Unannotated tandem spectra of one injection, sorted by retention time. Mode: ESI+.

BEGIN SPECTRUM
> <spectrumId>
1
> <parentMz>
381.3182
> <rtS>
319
Product m/z|Relative
381.314|8.0
364.305|20.6
363.303|100.0
348.286|6.4
347.281|24.3
346.277|98.5
292.230|40.9
276.208|6.7
275.203|35.1
257.193|14.8
247.208|16.5
229.199|9.9
191.110|7.4
187.116|9.1
178.093|6.9
177.095|9.5
175.115|18.1
173.099|6.0
165.095|15.3
164.079|9.8
163.115|6.9
163.079|54.3
161.100|6.1
152.082|8.3
151.079|58.8
149.099|12.9
147.084|9.3
145.106|6.8
135.085|22.7
131.089|8.3
123.085|7.1
119.090|8.1
105.074|7.9
95.091|6.0
93.075|6.2
72.086|8.4
END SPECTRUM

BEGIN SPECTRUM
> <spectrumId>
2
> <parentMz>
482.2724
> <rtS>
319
Product m/z|Relative
444.297|2.7
381.222|4.8
353.249|2.6
353.203|5.5
335.241|3.5
335.193|6.7
318.191|2.4
317.188|11.0
290.196|18.2
289.194|89.6
279.174|13.3
273.161|5.0
246.171|4.0
245.168|20.0
203.122|5.3
189.150|5.8
188.147|40.2
186.095|2.4
177.113|13.5
176.111|100.0
170.141|2.8
169.137|19.5
166.090|4.6
162.117|3.7
160.116|6.7
160.080|14.4
159.105|5.4
158.100|38.3
152.112|3.1
142.127|2.3
132.085|8.9
130.069|3.6
126.132|7.2
124.116|3.1
120.085|7.2
86.101|18.3
END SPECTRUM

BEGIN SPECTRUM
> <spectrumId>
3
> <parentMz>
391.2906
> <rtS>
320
Product m/z|Relative
373.274|21.9
371.261|30.0
356.267|29.2
355.265|100.0
353.248|66.6
337.251|20.9
249.189|16.6
245.159|12.9
215.148|19.2
213.165|20.8
211.151|15.1
209.137|15.6
199.150|27.4
198.141|16.6
197.137|96.5
195.141|15.4
187.151|15.2
185.136|14.1
183.119|15.1
181.125|24.3
173.137|20.9
171.120|15.3
161.137|24.3
159.121|64.5
157.105|28.2
149.135|16.1
147.121|55.1
145.105|37.1
143.091|24.9
135.121|23.4
133.104|40.0
131.091|21.1
119.090|30.7
107.091|27.5
105.075|21.9
95.090|28.0
END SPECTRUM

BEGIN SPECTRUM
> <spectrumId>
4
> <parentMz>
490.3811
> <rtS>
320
Product m/z|Relative
490.375|100.0
488.359|5.4
340.261|3.4
339.256|12.1
329.269|1.4
311.263|3.9
297.211|1.1
283.196|1.0
277.220|2.4
271.184|1.3
269.181|1.3
255.236|0.9
255.170|2.3
237.225|3.9
219.215|2.2
189.131|1.1
175.117|0.9
163.152|1.3
159.121|1.1
149.137|1.9
149.100|1.7
147.122|1.1
145.109|1.4
144.106|8.0
139.115|1.3
135.121|2.7
125.099|0.9
123.120|1.0
121.106|1.3
107.090|1.0
97.106|1.9
95.092|1.0
93.075|1.0
86.036|1.7
85.033|28.9
83.089|1.0
END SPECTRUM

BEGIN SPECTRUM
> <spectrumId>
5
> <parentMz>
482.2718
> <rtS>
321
Product m/z|Relative
381.219|3.3
353.203|10.5
335.191|18.1
317.187|8.7
290.196|17.8
289.194|84.7
280.178|3.0
279.173|13.0
273.158|3.3
271.184|3.9
246.170|4.1
245.168|20.3
241.158|9.5
203.121|5.4
189.150|4.4
188.147|38.1
177.114|16.5
176.110|100.0
169.137|22.2
166.091|5.5
162.116|10.4
161.084|2.9
160.117|6.5
160.081|15.6
159.104|6.7
158.100|39.4
135.122|3.1
132.085|12.5
130.072|3.1
128.075|3.1
126.131|7.2
124.117|5.7
120.085|8.0
119.078|4.4
86.102|25.2
84.086|3.5
END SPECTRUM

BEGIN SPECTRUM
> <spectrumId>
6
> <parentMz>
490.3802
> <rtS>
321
Product m/z|Relative
490.376|100.0
488.358|5.9
423.252|1.9
422.241|2.0
340.261|4.2
339.258|14.3
333.187|1.5
329.272|2.7
311.262|3.1
277.218|2.4
271.183|7.0
255.172|6.6
237.226|4.6
229.163|1.5
219.215|2.0
199.153|1.5
189.131|2.3
183.189|2.9
159.123|1.5
158.099|3.6
151.082|1.6
149.136|2.7
149.100|4.8
145.103|2.1
144.106|8.6
135.121|3.7
130.091|3.6
128.075|3.5
123.121|1.5
109.107|2.5
107.090|1.7
95.091|3.1
86.103|1.6
86.037|2.3
85.033|31.0
81.073|2.1
END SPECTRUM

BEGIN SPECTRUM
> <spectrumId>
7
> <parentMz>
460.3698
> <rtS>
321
Product m/z|Relative
460.366|100.0
457.259|2.3
441.336|2.4
353.204|2.4
335.194|2.2
281.253|3.0
279.241|2.0
269.189|2.5
263.242|2.3
189.169|2.6
189.133|2.3
175.155|2.6
173.135|3.4
171.121|4.7
163.148|2.6
162.118|3.3
161.137|4.4
159.121|3.1
151.077|3.5
149.135|3.3
149.099|6.8
147.122|4.4
145.107|3.8
144.106|9.7
135.122|3.0
133.107|3.3
131.091|3.3
123.119|2.1
121.107|3.2
109.106|10.4
105.075|3.0
97.107|5.9
95.091|6.6
85.033|28.9
83.092|2.8
81.076|2.8
END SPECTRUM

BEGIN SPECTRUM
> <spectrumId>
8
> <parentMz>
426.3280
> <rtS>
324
Product m/z|Relative
411.223|6.1
374.280|6.4
373.276|23.3
357.272|3.1
356.269|30.5
355.266|100.0
337.255|5.6
319.246|2.9
273.186|3.3
261.188|5.9
259.172|2.9
255.212|2.2
254.206|2.7
247.172|8.0
245.157|7.5
241.198|2.3
231.178|2.4
227.183|3.2
227.147|3.1
213.166|7.2
211.153|2.9
207.141|2.9
201.167|2.7
199.151|5.6
187.151|2.3
185.137|2.8
173.136|2.3
161.136|6.6
159.121|6.1
147.120|7.8
145.105|4.8
133.106|4.7
121.106|2.5
119.090|3.5
107.090|3.7
105.074|2.4
END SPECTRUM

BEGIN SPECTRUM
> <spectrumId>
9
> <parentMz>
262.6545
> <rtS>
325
Product m/z|Relative
242.139|8.5
239.186|9.8
233.136|23.3
231.094|10.1
224.129|100.0
217.081|8.6
215.122|29.1
215.060|8.9
206.118|24.7
203.105|8.7
197.104|19.0
196.097|12.3
190.093|8.1
177.090|17.4
175.032|13.1
170.081|31.6
169.075|13.4
163.078|7.4
159.123|9.7
157.105|10.2
157.072|8.1
150.104|12.1
149.099|69.6
147.119|10.5
145.106|8.8
143.089|8.4
143.062|8.4
131.088|12.8
121.105|10.8
119.088|14.3
119.065|7.6
115.983|13.6
107.090|43.3
105.075|29.5
97.972|9.2
81.074|8.9
END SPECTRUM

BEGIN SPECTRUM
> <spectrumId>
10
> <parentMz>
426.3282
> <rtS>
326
Product m/z|Relative
411.223|3.9
374.279|2.6
373.277|11.7
357.270|2.9
356.270|25.2
355.266|100.0
337.255|4.9
319.244|2.5
273.187|3.3
261.188|3.3
259.172|2.2
255.212|2.1
254.206|3.2
247.172|4.5
245.156|6.9
241.199|2.0
227.183|4.0
227.147|2.4
215.181|1.7
213.168|7.3
211.153|1.9
199.151|4.3
193.126|1.6
187.151|1.6
185.136|2.0
173.136|1.9
161.137|3.1
159.120|4.7
147.120|5.0
145.106|4.4
135.121|1.9
133.105|2.4
131.090|1.7
119.090|2.1
107.090|1.7
105.075|1.7
END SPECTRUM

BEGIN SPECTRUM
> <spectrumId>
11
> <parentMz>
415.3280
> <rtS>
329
Product m/z|Relative
413.305|8.0
398.317|27.1
397.312|100.0
395.295|10.0
355.268|17.0
339.256|17.8
303.233|10.1
301.218|7.9
289.218|9.9
287.201|9.5
255.213|18.7
253.197|8.3
241.199|8.8
239.184|11.1
227.184|13.9
213.169|20.1
201.167|12.0
199.152|11.1
187.150|8.2
173.136|18.2
171.121|13.8
159.121|35.8
157.104|12.9
149.137|9.9
147.121|12.9
145.106|25.1
144.105|10.7
135.121|13.7
133.105|13.9
121.105|20.2
109.106|13.4
107.090|22.3
105.074|10.4
95.089|15.6
85.034|69.9
69.076|8.1
END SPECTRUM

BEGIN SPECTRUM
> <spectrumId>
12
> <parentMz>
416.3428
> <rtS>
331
Product m/z|Relative
416.339|100.0
399.327|7.3
398.317|12.5
397.314|39.2
339.254|12.8
289.217|7.7
255.214|14.0
241.196|5.3
239.179|5.5
227.181|8.9
216.107|8.6
213.165|19.6
199.153|7.3
187.151|6.2
185.135|5.8
173.136|9.8
171.119|7.8
159.120|16.4
157.104|6.0
149.137|13.0
147.121|9.0
145.105|17.5
144.106|8.9
135.120|14.2
133.104|8.3
131.088|8.0
123.120|5.8
121.106|10.5
119.092|7.4
109.106|8.1
107.090|8.0
105.073|8.1
97.104|7.0
95.090|8.2
85.033|72.1
81.076|6.2
END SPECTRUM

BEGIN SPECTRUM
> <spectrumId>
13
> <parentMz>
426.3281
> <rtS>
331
Product m/z|Relative
409.313|5.3
374.278|3.9
373.277|19.7
357.273|5.1
356.269|22.9
355.266|100.0
337.258|5.4
261.189|3.9
259.172|4.9
245.158|7.3
241.197|4.7
235.173|4.2
227.183|5.6
227.149|5.1
215.180|5.1
213.167|8.0
211.150|3.9
199.152|5.8
193.127|3.8
189.167|3.8
189.130|4.6
187.151|6.9
175.116|8.1
173.135|4.4
171.121|4.7
161.136|4.4
159.120|11.2
157.107|6.4
149.103|3.6
147.121|7.8
145.106|8.2
135.119|4.0
133.104|3.8
121.106|3.9
107.091|6.8
95.091|6.2
END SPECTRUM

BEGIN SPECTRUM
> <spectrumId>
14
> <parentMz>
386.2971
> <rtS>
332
Product m/z|Relative
386.293|100.0
371.264|2.3
367.334|2.1
351.238|2.3
327.218|2.4
231.127|3.1
230.118|4.1
229.112|8.5
197.133|2.0
187.151|2.2
184.180|2.7
183.179|27.1
173.135|2.3
173.103|2.3
166.172|2.8
165.169|21.6
159.121|2.4
157.104|1.9
145.107|3.1
145.054|3.1
144.105|11.8
135.118|2.4
133.107|3.3
124.127|2.6
123.121|14.0
110.109|3.2
109.106|47.0
97.106|8.0
96.094|4.1
95.090|48.1
93.075|2.2
85.033|3.9
83.090|8.1
81.075|13.8
79.061|2.2
67.059|3.4
END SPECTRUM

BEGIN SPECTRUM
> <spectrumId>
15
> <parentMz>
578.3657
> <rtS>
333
Product m/z|Relative
578.361|85.3
575.345|1.6
507.344|4.5
506.339|22.0
505.336|100.0
483.283|2.0
447.295|1.8
END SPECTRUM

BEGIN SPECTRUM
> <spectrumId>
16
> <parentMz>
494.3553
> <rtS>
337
Product m/z|Relative
494.350|100.0
492.334|3.9
436.280|5.4
435.276|12.0
351.256|2.4
334.250|13.8
333.244|61.6
306.253|3.3
305.251|13.5
207.146|1.7
203.147|4.4
201.130|2.0
190.133|3.1
189.131|16.4
177.095|1.7
175.118|2.0
165.094|1.6
163.080|3.3
161.136|1.8
159.122|1.7
151.116|1.7
150.104|3.5
149.101|32.9
149.063|3.9
147.122|2.5
144.106|9.5
137.065|1.8
135.123|2.1
124.052|4.1
123.121|1.6
123.048|49.0
121.105|3.5
95.091|1.8
93.075|1.9
86.037|2.2
85.034|30.7
END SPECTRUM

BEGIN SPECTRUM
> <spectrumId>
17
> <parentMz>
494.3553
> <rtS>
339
Product m/z|Relative
492.337|10.6
491.342|9.8
436.287|6.6
435.277|20.7
334.249|18.1
333.245|93.9
305.251|19.6
293.215|8.5
215.146|5.7
205.161|5.8
203.145|8.5
201.131|6.1
191.107|5.7
190.135|11.5
189.131|45.6
175.117|8.9
165.094|6.6
163.113|9.1
163.077|8.2
161.138|6.5
159.120|7.6
151.079|13.6
150.103|11.3
149.100|100.0
147.121|11.4
145.105|11.6
144.105|15.7
137.065|5.7
135.121|10.4
133.106|11.0
125.101|6.9
124.050|6.3
123.120|8.0
123.048|70.8
95.089|6.0
85.034|52.6
END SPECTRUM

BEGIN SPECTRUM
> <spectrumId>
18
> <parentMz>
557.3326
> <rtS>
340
Product m/z|Relative
557.328|100.0
555.309|1.9
428.286|2.6
427.324|4.0
409.316|1.8
396.312|4.2
381.285|1.6
380.281|5.4
336.227|8.4
335.224|37.8
274.113|6.2
251.202|3.1
243.149|2.1
242.143|3.1
233.192|3.1
233.153|2.0
215.181|1.5
205.198|3.5
191.183|3.7
164.042|5.6
148.101|1.8
145.107|1.7
144.106|13.5
135.122|4.0
131.091|2.2
131.074|2.5
130.090|12.6
130.054|2.9
122.031|6.0
121.106|3.8
118.037|1.7
109.106|2.0
107.091|3.4
95.090|2.5
93.075|1.9
85.033|16.4
END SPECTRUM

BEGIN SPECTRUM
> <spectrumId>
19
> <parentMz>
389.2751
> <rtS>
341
Product m/z|Relative
387.361|13.2
373.277|17.0
371.259|18.7
369.350|45.3
355.267|33.6
354.257|10.7
353.327|21.7
353.249|46.8
352.324|100.0
337.255|11.8
335.240|24.3
334.311|11.6
327.271|16.4
309.262|12.7
215.184|16.4
213.167|12.8
201.168|16.3
199.153|12.1
183.121|11.6
173.135|15.0
161.136|20.9
159.121|22.7
157.105|13.5
149.101|12.3
147.121|27.4
145.105|18.5
135.120|11.7
133.105|28.1
131.090|13.9
121.105|11.2
119.090|12.1
109.104|15.3
107.089|14.5
105.074|13.4
95.090|15.1
85.034|15.2
END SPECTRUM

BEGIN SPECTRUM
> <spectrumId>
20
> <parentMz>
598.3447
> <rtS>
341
Product m/z|Relative
542.345|13.4
541.343|21.0
480.277|6.5
464.268|9.1
463.270|16.6
462.267|50.1
457.258|29.5
356.273|7.7
355.266|16.6
341.190|6.0
338.259|15.0
337.255|72.8
320.249|7.8
319.244|22.8
287.144|7.0
241.199|7.3
227.150|9.6
213.168|9.5
209.065|12.1
208.065|79.8
206.101|6.1
205.104|25.1
199.154|7.4
191.057|10.9
190.054|70.6
188.073|33.6
163.062|7.7
162.058|100.0
159.121|9.5
159.096|8.1
157.103|6.1
147.068|8.0
146.065|42.3
145.107|6.4
135.121|9.0
133.107|7.4
END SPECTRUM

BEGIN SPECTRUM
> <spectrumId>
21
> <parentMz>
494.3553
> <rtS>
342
Product m/z|Relative
494.349|100.0
436.281|4.7
435.276|14.0
399.257|1.4
371.261|1.2
357.244|1.5
351.255|2.1
335.252|1.5
334.249|17.8
333.245|63.0
315.234|1.2
306.254|3.2
305.251|14.3
235.171|0.7
189.130|1.1
177.095|0.7
165.094|0.9
163.079|3.6
151.080|0.9
149.100|2.3
149.064|2.6
147.048|1.3
144.106|8.7
137.063|2.6
124.052|5.3
123.120|0.6
123.048|54.5
111.049|1.4
109.106|1.1
95.091|0.8
86.037|1.4
85.033|31.1
END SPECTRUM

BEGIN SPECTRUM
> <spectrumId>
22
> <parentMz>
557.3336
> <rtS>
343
Product m/z|Relative
557.326|100.0
555.302|13.7
476.288|7.3
467.289|7.8
467.260|5.5
449.256|5.9
442.341|8.9
441.342|31.8
431.241|8.4
427.321|7.8
425.310|5.2
423.328|11.2
409.313|5.4
379.303|5.7
335.224|32.7
307.230|5.3
275.117|5.0
274.112|5.8
251.202|6.1
215.182|5.1
209.135|5.9
164.040|7.3
147.119|7.2
144.105|8.4
142.030|6.6
137.102|5.3
133.107|6.7
131.075|17.2
130.090|16.7
122.031|11.7
121.106|7.5
119.089|5.2
117.096|11.1
109.106|8.4
107.091|8.5
85.034|17.5
END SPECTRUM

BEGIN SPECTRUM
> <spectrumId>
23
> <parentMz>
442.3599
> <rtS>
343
Product m/z|Relative
442.355|100.0
365.270|1.7
283.192|1.0
269.178|0.9
263.240|3.0
245.230|2.1
189.167|0.9
179.147|0.9
175.152|1.4
165.132|0.9
163.153|1.6
161.137|1.6
157.053|1.2
149.137|1.8
149.100|1.9
147.121|2.3
145.109|1.4
144.106|12.0
137.137|0.9
135.121|2.3
133.105|1.6
125.100|0.8
123.122|2.1
121.106|2.5
119.090|0.9
111.122|1.2
109.105|3.3
107.090|1.3
105.075|0.8
97.106|2.7
95.090|3.8
86.036|2.8
85.033|56.2
83.091|2.4
81.075|2.1
69.076|1.0
END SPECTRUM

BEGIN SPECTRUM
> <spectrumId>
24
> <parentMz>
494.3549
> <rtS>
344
Product m/z|Relative
494.350|100.0
436.281|3.4
435.277|11.3
399.258|1.6
371.260|1.3
357.247|1.2
351.258|1.9
335.249|1.8
334.248|13.4
333.245|54.9
315.238|1.4
306.254|3.4
305.251|13.5
189.131|2.5
179.109|1.1
177.096|1.2
165.095|3.3
163.079|3.1
161.135|0.9
151.079|1.5
149.100|4.9
149.064|1.8
147.047|1.2
145.108|1.1
144.106|7.1
137.065|3.2
135.122|1.6
133.105|1.0
124.052|4.7
123.048|49.6
121.106|0.9
111.048|1.4
95.090|1.1
86.037|1.0
85.034|29.3
81.076|1.1
END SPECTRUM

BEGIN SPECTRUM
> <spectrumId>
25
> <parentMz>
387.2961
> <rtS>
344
Product m/z|Relative
370.286|27.3
369.281|100.0
355.270|17.2
352.325|20.4
337.255|17.8
254.205|18.0
227.185|20.6
213.167|36.7
209.157|17.1
201.167|17.4
199.152|27.1
187.152|17.3
185.137|20.5
177.130|22.0
175.152|32.5
175.117|16.4
173.136|35.6
171.121|26.2
161.136|75.1
159.121|69.7
157.104|25.8
149.138|41.1
147.119|57.6
145.106|50.7
144.107|14.7
135.122|44.6
133.105|46.9
131.090|26.6
121.106|22.9
119.091|48.9
109.104|21.5
107.091|14.6
105.075|38.0
95.090|22.9
93.076|35.8
85.034|70.9
END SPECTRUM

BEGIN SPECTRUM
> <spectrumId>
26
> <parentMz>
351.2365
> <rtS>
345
Product m/z|Relative
279.236|29.7
261.225|27.0
243.215|10.7
179.146|9.0
177.169|10.1
175.151|10.5
173.135|14.9
165.130|10.8
163.151|7.6
161.137|33.7
159.120|13.4
151.044|8.1
149.135|9.6
147.121|23.1
145.107|20.3
137.136|9.4
137.101|12.9
135.121|27.6
135.083|8.0
133.104|23.4
131.091|12.3
123.121|31.0
121.106|43.8
119.090|24.8
111.085|8.4
109.106|73.8
107.089|34.1
105.076|14.1
97.071|9.5
95.090|100.0
93.075|25.1
91.060|9.0
83.090|16.5
81.075|58.7
79.061|9.6
67.061|11.3
END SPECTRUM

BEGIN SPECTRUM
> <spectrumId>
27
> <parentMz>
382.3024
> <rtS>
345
Product m/z|Relative
382.298|100.0
348.292|3.0
267.162|3.2
255.163|15.2
253.145|2.1
241.147|5.1
221.192|2.7
203.182|5.1
177.168|3.8
171.070|4.7
165.131|3.7
162.117|2.1
153.132|9.3
151.116|4.1
147.121|9.9
145.107|2.3
144.106|21.1
139.116|2.8
135.120|3.1
133.104|4.0
129.082|3.1
124.124|3.0
123.121|17.6
121.105|6.0
119.090|2.3
111.120|3.1
110.108|2.7
109.106|19.1
107.090|5.5
105.075|2.7
97.105|2.3
95.090|7.0
85.033|53.1
83.091|4.2
81.076|6.3
69.075|6.4
END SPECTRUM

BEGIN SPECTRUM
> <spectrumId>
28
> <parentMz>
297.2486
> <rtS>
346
Product m/z|Relative
280.238|9.8
279.237|40.7
261.225|21.4
243.219|9.4
209.155|11.6
191.149|9.7
187.152|11.6
173.136|14.2
163.153|10.1
161.138|22.1
159.123|18.3
151.117|19.0
149.137|17.0
147.122|23.9
145.104|17.1
137.137|11.5
135.120|35.9
133.106|33.8
131.090|20.1
123.121|18.8
123.085|9.7
121.106|35.9
119.090|17.0
117.075|9.2
110.109|9.6
109.106|75.0
107.091|37.0
105.074|25.7
97.106|11.2
95.090|100.0
93.075|37.6
91.059|27.7
83.089|9.9
81.075|63.8
79.060|24.3
67.060|22.4
END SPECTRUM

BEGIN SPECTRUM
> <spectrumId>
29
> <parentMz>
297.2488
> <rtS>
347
Product m/z|Relative
279.234|26.1
261.227|15.8
173.136|12.4
163.115|7.1
161.136|17.0
159.121|14.2
151.115|13.1
149.136|17.3
149.102|6.7
147.120|31.1
145.105|20.7
137.136|8.8
137.102|7.8
135.120|29.0
135.086|8.3
133.104|19.1
131.090|18.5
125.102|7.0
123.122|19.1
121.107|35.4
119.090|15.4
111.085|8.4
109.106|61.1
107.089|40.7
105.075|14.8
105.050|9.2
97.106|9.4
97.070|7.8
96.093|7.5
95.090|100.0
93.075|43.0
91.060|19.6
83.090|14.7
81.076|77.4
79.060|19.7
67.060|20.2
END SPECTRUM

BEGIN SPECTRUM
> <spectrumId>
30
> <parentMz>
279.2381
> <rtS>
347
Product m/z|Relative
279.235|22.9
271.123|8.5
261.226|23.6
243.213|11.1
225.136|13.7
173.138|7.7
161.138|15.5
159.120|20.7
149.136|18.8
149.099|11.2
147.121|26.6
145.105|31.5
137.101|8.2
135.122|39.5
135.086|9.3
133.106|29.2
131.089|17.8
123.121|14.1
123.086|10.2
121.106|33.1
119.090|24.5
119.064|7.5
109.106|48.2
107.090|28.3
106.071|9.3
105.074|31.0
97.107|7.4
97.070|15.5
96.094|7.9
95.090|74.3
93.074|46.0
91.059|31.0
81.076|100.0
79.059|28.0
69.076|8.5
67.060|16.2
END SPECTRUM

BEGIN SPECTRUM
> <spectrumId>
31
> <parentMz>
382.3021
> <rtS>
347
Product m/z|Relative
382.298|100.0
353.198|2.2
323.228|3.6
267.163|4.5
255.161|7.6
253.147|3.0
241.147|9.7
203.184|3.8
177.167|5.2
171.068|5.7
165.132|4.9
162.116|3.2
161.138|4.2
153.131|11.2
147.122|7.2
144.106|30.2
139.118|5.7
137.136|5.5
135.120|5.3
133.106|4.6
129.081|2.5
123.121|23.1
121.105|7.2
111.121|4.0
110.109|3.3
109.105|28.3
107.090|6.7
97.106|2.7
95.091|9.1
86.038|3.8
85.034|72.7
83.090|2.7
81.075|4.8
70.080|2.6
69.075|7.4
60.087|2.4
END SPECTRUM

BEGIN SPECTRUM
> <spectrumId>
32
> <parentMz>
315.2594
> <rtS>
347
Product m/z|Relative
279.234|19.6
261.225|24.0
187.151|8.0
175.150|9.6
173.134|15.6
163.151|6.6
161.137|21.9
159.121|18.1
155.111|20.5
149.137|17.9
149.101|10.0
147.121|26.4
145.105|24.6
139.116|6.9
137.136|10.7
137.100|7.4
135.121|45.3
135.084|6.8
133.106|27.0
131.090|20.9
123.122|25.9
121.106|44.5
119.090|27.0
109.106|85.3
107.090|36.2
105.074|19.0
97.106|9.2
96.095|6.7
95.090|100.0
93.075|30.4
91.059|10.2
83.091|14.0
81.075|86.9
79.060|25.4
69.076|6.9
67.060|14.6
END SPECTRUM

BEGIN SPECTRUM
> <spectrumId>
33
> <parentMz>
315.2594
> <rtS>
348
Product m/z|Relative
299.241|11.3
281.229|11.3
279.232|12.9
261.223|23.7
173.127|16.0
165.133|12.0
161.136|30.1
159.120|23.2
155.109|17.0
151.116|10.0
149.137|26.8
147.122|20.8
145.105|21.3
141.131|12.8
139.117|10.4
135.120|49.2
135.084|11.2
133.105|41.9
131.090|24.8
123.121|27.8
121.105|44.7
119.090|32.5
109.105|85.3
107.089|46.2
105.074|28.6
105.050|11.3
97.105|14.4
97.069|11.5
95.090|100.0
93.074|45.1
91.059|20.2
85.068|12.9
83.090|11.7
81.075|67.6
79.059|28.1
67.060|20.0
END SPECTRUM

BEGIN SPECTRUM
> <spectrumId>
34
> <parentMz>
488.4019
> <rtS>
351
Product m/z|Relative
488.397|100.0
486.332|30.3
485.324|38.7
447.194|5.6
429.213|5.4
333.179|16.3
243.146|7.4
229.161|7.0
189.134|10.0
179.109|5.0
177.130|7.0
174.096|7.1
173.097|5.8
165.094|7.8
162.115|6.0
161.138|11.9
161.100|5.4
159.122|5.0
158.122|5.1
153.094|10.7
151.115|5.8
151.077|6.0
149.135|5.7
149.101|29.7
147.122|7.6
145.107|5.6
139.116|5.4
135.120|8.0
133.105|8.4
121.107|6.2
109.106|7.9
107.089|4.9
97.105|7.2
95.090|11.3
85.033|35.0
81.076|5.9
END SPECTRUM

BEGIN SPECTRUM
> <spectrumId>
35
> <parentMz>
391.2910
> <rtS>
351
Product m/z|Relative
373.276|7.3
356.269|14.2
355.265|57.9
338.257|6.0
337.255|25.9
327.272|7.2
319.244|9.3
310.263|25.3
309.260|100.0
245.157|10.6
227.183|12.8
227.145|6.3
215.183|22.3
213.166|15.1
201.167|17.5
199.152|23.8
187.152|10.0
185.135|8.0
173.135|7.8
163.152|7.0
161.136|11.0
159.121|15.4
157.106|7.1
149.137|25.9
147.121|17.2
146.109|8.4
145.105|60.7
135.120|7.4
133.105|10.6
131.090|6.0
121.105|8.3
119.090|10.8
109.105|9.0
107.090|10.2
105.074|6.9
95.090|5.9
END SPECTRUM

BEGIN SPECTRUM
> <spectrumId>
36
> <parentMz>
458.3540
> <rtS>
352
Product m/z|Relative
458.350|100.0
456.329|2.7
447.241|2.6
414.272|7.8
381.266|5.7
354.276|3.2
353.271|13.9
316.258|5.4
315.256|18.4
297.241|2.3
279.236|5.0
261.221|2.4
252.242|2.8
251.239|8.2
233.229|6.3
189.134|3.3
163.154|3.0
161.137|2.6
159.122|3.1
151.078|2.9
149.136|4.6
149.100|11.6
145.108|2.2
144.107|12.1
139.115|4.2
137.138|3.0
135.121|4.0
125.100|4.5
123.121|2.9
121.104|3.2
109.105|4.0
107.090|3.3
97.106|2.2
95.090|4.0
85.034|31.5
81.076|3.7
END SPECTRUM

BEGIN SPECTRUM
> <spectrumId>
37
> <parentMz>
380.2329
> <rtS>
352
Product m/z|Relative
261.189|9.3
203.186|7.2
191.108|12.8
175.148|7.3
161.134|13.2
151.080|100.0
133.104|8.4
131.090|9.8
123.120|8.9
111.120|9.3
109.107|14.2
105.076|7.7
104.112|12.2
102.095|35.0
95.090|16.4
93.075|9.3
85.033|20.1
END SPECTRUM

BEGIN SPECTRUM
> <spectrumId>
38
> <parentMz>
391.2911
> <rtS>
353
Product m/z|Relative
373.276|7.7
356.269|15.6
355.265|59.7
338.260|7.8
337.254|25.7
319.244|11.8
310.264|20.2
309.260|100.0
261.187|6.8
245.157|11.1
227.184|12.7
227.145|12.2
215.182|23.8
213.167|16.6
201.167|20.9
199.152|33.2
187.153|13.3
185.136|6.4
175.116|6.1
173.137|9.3
171.119|6.1
161.137|15.5
159.121|18.1
149.136|22.1
147.121|22.3
146.109|10.7
145.105|73.8
135.121|9.2
133.105|15.7
131.089|7.8
121.105|12.8
119.089|13.6
109.106|11.0
107.089|12.4
105.074|12.5
95.091|11.6
END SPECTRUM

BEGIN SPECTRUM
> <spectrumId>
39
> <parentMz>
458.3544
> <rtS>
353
Product m/z|Relative
458.351|100.0
456.345|3.5
414.272|3.1
382.268|3.9
381.266|4.7
363.258|3.1
353.271|7.9
316.257|3.3
315.256|23.9
297.245|3.7
283.193|4.0
279.235|3.9
251.241|8.3
233.229|4.9
195.180|3.1
191.110|3.3
189.131|4.3
181.161|3.0
166.089|3.6
163.151|3.8
163.115|3.8
161.136|3.8
159.122|4.3
151.080|2.7
149.133|3.0
149.101|16.1
147.120|5.1
144.106|9.6
139.116|3.5
135.122|5.3
123.121|5.0
121.106|4.6
109.106|4.4
107.091|5.1
95.089|6.7
85.033|38.9
END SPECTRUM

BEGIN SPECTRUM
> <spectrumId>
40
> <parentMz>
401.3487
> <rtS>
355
Product m/z|Relative
384.336|25.3
383.334|100.0
365.323|30.6
297.262|15.3
273.225|12.5
257.230|10.8
255.214|19.2
243.214|19.6
241.199|10.1
229.197|14.2
215.183|35.6
203.183|31.6
201.167|38.8
189.168|24.2
187.153|19.2
177.168|11.8
175.152|26.6
173.136|14.0
163.152|23.2
161.136|53.1
159.121|30.1
149.137|41.5
147.121|57.3
145.106|16.2
135.120|44.3
133.105|33.3
131.090|10.7
127.115|23.8
123.121|20.9
121.106|37.0
119.091|25.7
109.106|38.8
107.090|34.1
105.074|14.6
95.089|29.1
93.075|14.1
END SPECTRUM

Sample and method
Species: Mus musculus
MS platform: impact
Sample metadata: infection phase: pre; material: feces; treatment: Trypanosoma cruzi infection (CL+Luc); method: LC-MS C18 positive ESI, maXis Impact; health: Chagas disease (infected); latitude and longitude as deposited: 32.84 N, 117.26 W; extract: 50% methanol; time: day 0 post-infection
MassIVE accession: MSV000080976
